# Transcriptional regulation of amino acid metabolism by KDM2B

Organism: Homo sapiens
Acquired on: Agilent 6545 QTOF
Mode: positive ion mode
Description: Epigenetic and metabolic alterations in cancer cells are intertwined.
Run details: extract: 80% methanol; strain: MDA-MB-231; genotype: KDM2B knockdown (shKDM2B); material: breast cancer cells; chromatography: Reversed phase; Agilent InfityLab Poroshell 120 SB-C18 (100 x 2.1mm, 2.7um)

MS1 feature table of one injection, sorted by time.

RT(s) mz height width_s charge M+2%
430 594.932 1.8e5 5 - -
430 131.106 1.7e5 4 - -
430 297.126 1.6e5 4 1 -
430 951.087 1.5e5 6 - -
431 457.264 8.4e5 5 1 4
431 180.080 2.8e5 24 - -
431 951.285 1.7e5 5 - -
431 595.058 1.6e5 4 - -
431 130.159 1.5e5 28 - -
431 302.159 1.5e5 24 - -
432 192.101 8.2e5 27 - -
432 307.131 3.0e5 4 - -
432 240.086 2.8e5 26 - -
432 149.997 1.8e5 301 - -
432 243.122 1.5e5 14 - -
433 257.114 3.0e5 4 - -
433 152.070 1.7e5 441 - -
433 350.083 1.7e5 9 - -
434 114.055 3.1e5 9 - -
435 278.159 4.2e5 52 - -
435 109.101 2.6e5 7 - -
435 459.254 2.6e5 4 1 -
435 145.122 2.3e5 4 - -
436 306.190 6.6e5 48 - -
436 254.102 6.5e5 4 - -
436 587.234 4.9e5 4 1 6
436 308.791 2.4e5 14 2 -
436 136.075 3.8e5 4 - -
436 138.091 2.3e5 34 - -
437 294.190 6.6e5 77 1 -
437 258.133 1.7e5 36 - -
437 206.196 1.6e5 14 3 -
438 455.736 1.8e5 4 2 -
438 243.133 6.8e5 4 - -
438 314.709 6.1e5 4 2 -
438 143.106 2.1e5 25 - -
439 166.086 2.7e5 280 - -
441 279.170 1.7e5 4 - -
441 325.085 1.6e5 5 1 -
441 344.715 1.5e5 4 - -
442 240.122 1.9e5 4 - -
443 307.131 3.0e5 5 - -
443 300.180 2.9e5 55 1 -
443 462.930 2.2e5 4 3 -
444 136.061 3.1e5 141 - -
446 402.232 3.9e5 4 1 -
446 465.377 1.5e5 171 - -
446 371.227 1.2e6 5 1 -
446 416.285 6.2e5 5 1 -
446 432.260 3.2e5 5 - -
446 685.710 2.0e5 4 3 -
448 193.143 1.9e5 5 - -
449 177.980 2.3e5 396 - -
450 376.232 7.8e5 11 - -
450 348.201 6.8e5 14 1 -
450 175.985 5.3e5 214 - -
450 320.590 2.4e5 4 - -
451 377.145 6.9e5 4 1 -
451 114.066 3.3e5 7 - -
451 316.175 2.5e5 45 - -
451 344.206 1.5e5 17 - -
452 246.133 1.8e5 29 - -
452 578.176 1.5e5 4 - -
453 272.148 4.0e5 36 - -
453 924.677 3.0e5 4 - -
453 770.733 2.8e5 4 3 -
453 924.880 2.7e5 4 - -
453 924.476 2.6e5 6 1 -
453 660.771 2.5e5 4 - -
453 578.301 2.5e5 3 - -
453 256.035 2.3e5 4 - -
453 770.566 2.0e5 4 3 -
453 925.079 1.9e5 4 - -
453 661.058 1.7e5 3 - -
453 660.914 1.6e5 4 - -
453 924.274 1.5e5 3 1 -
453 660.628 1.5e5 8 - -
453 594.307 1.3e6 6 - -
453 679.352 1.3e6 6 - -
453 594.435 1.3e6 6 - -
453 950.890 1.1e6 6 - -
453 594.184 1.1e6 6 2 -
453 949.886 9.2e5 6 - -
453 594.558 9.1e5 6 - -
453 679.496 6.8e5 6 - -
453 1187.360 5.2e5 6 2 -
453 279.170 5.1e5 4 1 -
453 679.639 4.1e5 5 - -
453 594.809 3.0e5 4 - -
453 1187.108 2.4e5 6 - -
454 792.408 1.4e6 6 - -
454 1187.612 7.6e5 5 1 -
454 791.742 6.6e5 6 1 -
454 678.779 5.8e5 6 1 -
454 1188.110 4.3e5 6 1 -
454 594.057 4.3e5 5 1 -
454 101.060 2.4e5 161 - -
455 149.117 1.0e6 5 1 -
455 993.705 5.6e5 5 1 -
455 828.086 5.2e5 5 - -
455 710.076 4.0e5 4 - -
455 827.922 3.9e5 5 3 -
455 993.905 3.8e5 6 - -
455 709.932 3.2e5 6 - -
455 994.106 2.7e5 5 - -
455 710.219 2.7e5 5 - -
455 621.442 2.4e5 5 - -
455 621.317 2.1e5 5 - -
455 261.035 2.0e5 4 - -
455 621.568 2.0e5 5 - -
456 828.422 3.7e5 5 - -
456 710.363 2.2e5 4 - -
456 993.504 5.7e5 5 1 -
456 993.304 4.5e5 5 1 -
456 260.185 3.6e5 3 - -
456 709.789 2.6e5 5 - -
456 993.103 1.8e5 5 - -
456 996.904 1.5e5 4 - -
457 320.170 3.2e5 48 - -
457 292.138 2.7e5 25 - -
457 244.154 2.0e5 19 - -
457 827.753 1.7e5 6 - -
457 109.065 1.6e5 22 - -
457 621.192 1.6e5 6 - -
458 336.191 2.4e5 4 1 -
458 390.248 1.6e5 25 - -
458 985.702 1.5e5 4 - -
458 253.243 2.0e5 11 - -
459 596.060 1.3e6 6 - -
459 680.923 1.2e6 6 - -
459 681.353 1.2e6 6 - -
459 953.694 1.1e6 6 - -
459 596.184 1.1e6 6 - -
459 596.312 9.4e5 5 - -
459 595.936 9.2e5 6 2 -
459 952.691 8.6e5 6 - -
459 794.077 6.8e5 6 - -
459 681.497 6.6e5 6 - -
459 680.780 6.2e5 6 - -
459 795.080 5.8e5 5 - -
459 595.809 4.6e5 5 1 21
459 1190.861 3.8e5 6 2 -
459 681.640 3.6e5 7 - -
459 596.561 3.4e5 8 - -
459 956.692 2.7e5 6 - -
459 1190.612 2.5e5 4 2 -
459 956.895 2.3e5 5 - -
459 782.863 2.0e5 4 2 -
459 598.060 1.7e5 7 - -
460 956.088 4.1e5 4 1 -
460 796.911 2.7e5 4 3 -
460 683.496 2.5e5 4 - -
460 683.353 2.2e5 5 - -
460 598.185 1.5e5 6 - -
461 353.116 1.2e6 4 1 -
461 956.291 4.9e5 5 1 -
461 956.490 3.9e5 6 - -
461 683.208 2.4e5 5 - -
461 260.149 2.4e5 43 - -
461 597.935 1.6e5 6 - -
461 796.742 1.5e5 6 3 -
461 176.143 1.5e5 14 - -
461 378.359 6.8e5 13 2 -
461 483.227 4.0e5 4 1 -
462 288.180 5.6e5 42 1 -
462 244.214 2.9e5 4 - -
462 592.315 1.8e5 4 - -
463 394.196 5.3e5 4 1 -
463 567.798 4.2e5 6 2 -
463 907.873 3.0e5 6 - -
463 756.895 2.6e5 7 - -
463 700.787 2.6e5 6 - -
463 613.439 2.2e5 6 - -
463 980.297 2.2e5 4 - -
463 908.476 2.1e5 3 - -
463 700.501 2.0e5 5 - -
463 817.082 1.9e5 6 3 -
463 613.064 1.7e5 4 - -
463 907.673 1.7e5 4 - -
463 980.897 1.6e5 5 - -
463 565.673 1.6e6 6 1 -
463 1130.838 1.3e6 6 1 -
463 754.564 1.3e6 6 - -
463 905.275 1.3e6 6 - -
463 1130.590 1.1e6 6 2 -
463 647.056 1.0e6 6 - -
463 646.340 9.6e5 6 1 -
463 1131.341 8.9e5 6 - -
463 904.472 7.2e5 6 - -
463 753.896 7.2e5 5 - -
463 566.424 7.1e5 6 - -
463 647.198 5.5e5 5 - -
463 568.048 5.1e5 4 - -
463 1130.340 4.8e5 6 - -
463 503.266 4.6e5 4 - -
463 567.923 4.3e5 6 - -
463 503.044 4.2e5 5 - -
463 566.551 3.6e5 5 1 -
463 648.911 3.5e5 4 - -
463 568.174 3.3e5 3 - -
463 908.274 3.0e5 6 - -
463 908.073 2.9e5 6 - -
463 613.190 2.7e5 4 - -
463 613.315 2.7e5 4 - -
463 316.211 2.6e5 13 1 -
463 648.769 2.5e5 6 - -
463 817.250 2.2e5 6 - -
463 502.933 2.2e5 6 - -
463 980.700 2.1e5 4 - -
463 980.498 2.0e5 7 - -
463 560.296 1.8e5 6 - -
463 649.197 1.8e5 4 - -
463 756.727 1.6e5 6 3 -
463 1134.842 1.6e5 4 - -
463 586.180 1.5e5 6 - -
464 678.066 1.2e6 6 - -
464 527.164 1.1e6 6 - -
464 948.889 1.1e6 6 - -
464 527.275 8.2e5 6 - -
464 905.476 8.2e5 6 - -
464 527.052 7.5e5 5 3 -
464 1184.358 7.5e5 6 - -
464 593.560 5.3e5 6 - -
464 503.155 4.9e5 5 - -
464 527.497 3.5e5 6 - -
464 649.054 2.7e5 6 - -
464 588.266 2.6e5 5 2 -
464 527.610 2.6e5 4 - -
464 700.645 2.1e5 7 - -
464 596.684 1.9e5 9 - -
464 503.489 1.8e5 7 - -
465 595.309 3.1e5 8 - -
465 526.940 2.6e5 6 - -
465 341.115 2.4e5 5 - -
466 139.075 2.0e5 196 - -
466 1185.362 1.4e6 6 - -
466 593.434 1.2e6 6 - -
466 951.488 6.7e5 7 1 -
466 595.058 6.1e5 8 - -
466 793.076 5.3e5 8 3 -
466 595.183 4.0e5 8 - -
466 91.039 3.2e5 145 - -
466 951.888 3.1e5 6 - -
466 756.563 1.9e5 4 - -
466 157.086 1.8e5 5 - -
466 671.206 1.8e5 5 - -
466 648.626 1.6e5 6 - -
466 211.096 1.6e5 11 - -
466 817.583 1.5e5 8 - -
466 680.352 1.5e5 6 - -
467 951.088 9.0e5 7 1 -
467 357.087 8.8e5 4 1 -
467 951.287 7.4e5 7 - -
467 679.923 7.3e5 4 - -
467 594.933 6.6e5 8 - -
467 594.808 6.1e5 10 - -
467 951.689 5.4e5 5 - -
467 679.780 4.8e5 8 - -
467 754.897 4.3e5 6 - -
467 680.066 3.6e5 6 - -
467 466.049 3.1e5 3 - -
467 109.101 3.0e5 8 - -
467 680.208 2.7e5 6 - -
467 681.924 2.2e5 4 - -
467 244.154 2.2e5 24 - -
467 681.781 2.1e5 7 - -
467 419.057 1.9e5 4 - -
467 435.030 1.8e5 5 - -
467 231.122 1.5e5 37 - -
467 600.371 1.5e5 3 - -
467 366.202 1.5e5 3 - -
468 524.254 7.3e5 4 1 -
468 950.890 5.0e5 8 - -
468 792.577 4.7e5 5 3 -
468 792.411 3.4e5 6 3 -
468 679.353 2.1e5 6 - -
468 428.203 1.7e5 5 - -
468 950.491 1.5e5 7 - -
469 465.528 6.6e5 5 - -
469 465.277 6.3e5 4 2 -
469 679.638 5.3e5 8 - -
469 497.479 4.7e5 41 - -
469 594.684 4.5e5 6 - -
469 679.495 4.0e5 5 - -
469 155.106 2.1e5 140 - -
469 954.291 1.9e5 10 - -
469 929.550 1.6e5 4 2 -
470 428.413 3.7e5 4 - -
470 594.560 2.7e5 7 - -
470 130.159 1.6e5 15 - -
470 950.689 2.5e5 6 - -
470 672.376 1.5e5 5 - -
472 277.118 3.8e5 4 - -
472 306.154 2.1e5 11 - -
472 292.175 1.9e5 6 - -
472 255.122 1.8e5 35 - -
473 427.911 6.7e5 10 1 -
473 376.233 4.3e5 9 1 -
473 185.117 1.7e5 21 - -
473 446.260 2.9e5 5 1 -
474 415.253 1.1e6 4 1 -
474 460.310 6.0e5 4 1 -
474 412.209 4.0e5 6 1 -
474 476.287 3.4e5 5 1 -
474 167.106 2.1e5 96 - -
475 206.081 6.3e5 4 1 -
475 497.980 3.7e5 34 - -
475 286.164 3.6e5 18 - -
475 120.081 2.8e5 8 - -
476 302.195 1.0e6 19 - -
477 988.314 3.3e5 7 - -
477 617.948 2.5e5 6 - -
477 617.822 2.1e5 6 2 -
477 823.595 4.5e5 6 - -
477 988.112 4.0e5 6 1 -
477 706.082 3.3e5 6 - -
477 987.910 3.2e5 4 1 -
477 823.927 3.2e5 6 - -
477 618.073 3.1e5 6 - -
477 988.513 2.6e5 6 - -
477 705.939 2.5e5 6 - -
477 988.712 1.7e5 7 - -
477 991.311 1.7e5 5 - -
477 987.710 1.5e5 6 - -
478 274.164 1.4e6 20 1 -
478 823.428 4.1e5 6 3 -
478 667.092 3.6e5 4 2 -
478 706.225 3.6e5 6 - -
478 666.843 2.6e5 4 2 -
478 314.195 2.6e5 13 - -
478 706.368 2.4e5 6 - -
478 706.510 1.8e5 6 - -
478 208.096 1.7e5 4 - -
479 308.791 1.0e6 7 2 -
479 217.107 5.5e5 4 - -
479 206.196 3.8e5 8 3 -
479 527.495 2.5e5 5 - -
479 439.580 1.9e5 5 - -
479 618.197 1.8e5 5 - -
479 303.199 1.6e5 19 - -
479 888.785 1.5e5 4 3 -
480 332.657 8.4e5 57 - -
480 527.294 2.7e5 5 - -
480 457.253 2.6e5 4 2 -
480 658.868 2.3e5 4 2 -
480 113.060 5.1e5 6 - -
480 186.112 5.1e5 4 - -
480 188.128 4.6e5 6 - -
480 231.169 4.2e5 4 - -
480 527.095 2.1e5 6 - -
480 344.206 1.6e5 82 - -
480 658.616 1.6e5 4 2 -
481 233.185 4.5e5 5 - -
481 297.090 2.3e5 4 - -
481 249.995 1.6e5 20 - -
481 342.147 1.6e5 3 - -
482 352.160 1.4e5 5 - -
482 394.179 9.6e5 4 1 -
482 410.173 3.4e5 4 1 -
482 212.598 2.2e5 5 - -
483 279.170 1.2e6 4 - -
483 257.138 1.8e5 18 - -
485 177.112 1.8e5 4 - -
485 157.133 1.6e5 37 - -
485 428.436 3.2e5 80 - -
485 114.055 3.0e5 9 - -
485 848.387 2.5e5 4 2 -
487 332.170 2.3e5 6 - -
488 346.185 2.3e5 75 - -
489 602.321 1.9e5 4 3 -
489 325.085 1.7e5 28 - -
490 599.346 3.6e5 4 2 -
490 257.185 2.8e5 6 - -
490 186.112 2.4e5 5 - -
490 679.037 1.9e5 4 3 -
491 481.212 5.1e5 4 1 -
491 231.122 2.5e5 11 - -
492 475.239 3.1e5 4 1 -
492 264.144 3.0e5 6 - -
492 266.159 2.9e5 14 - -
492 717.110 2.4e5 4 - -
492 145.049 1.8e5 110 - -
492 213.111 1.6e5 41 - -
492 716.860 1.6e5 4 2 -
492 236.113 7.6e5 4 1 -
492 342.238 2.8e5 4 1 -
492 269.137 2.0e5 24 1 -
493 529.229 3.5e5 5 1 -
493 777.883 1.6e5 4 2 -
494 392.161 8.9e5 4 1 -
495 364.233 2.7e5 19 - -
495 309.283 2.6e5 6 2 -
495 349.121 2.4e5 4 - -
495 451.254 2.2e5 4 1 -
495 784.662 2.1e5 9 - -
495 980.496 1.8e5 5 - -
496 292.175 2.4e5 48 - -
497 218.138 4.2e5 21 - -
497 226.159 4.0e5 6 - -
497 348.194 2.2e5 3 - -
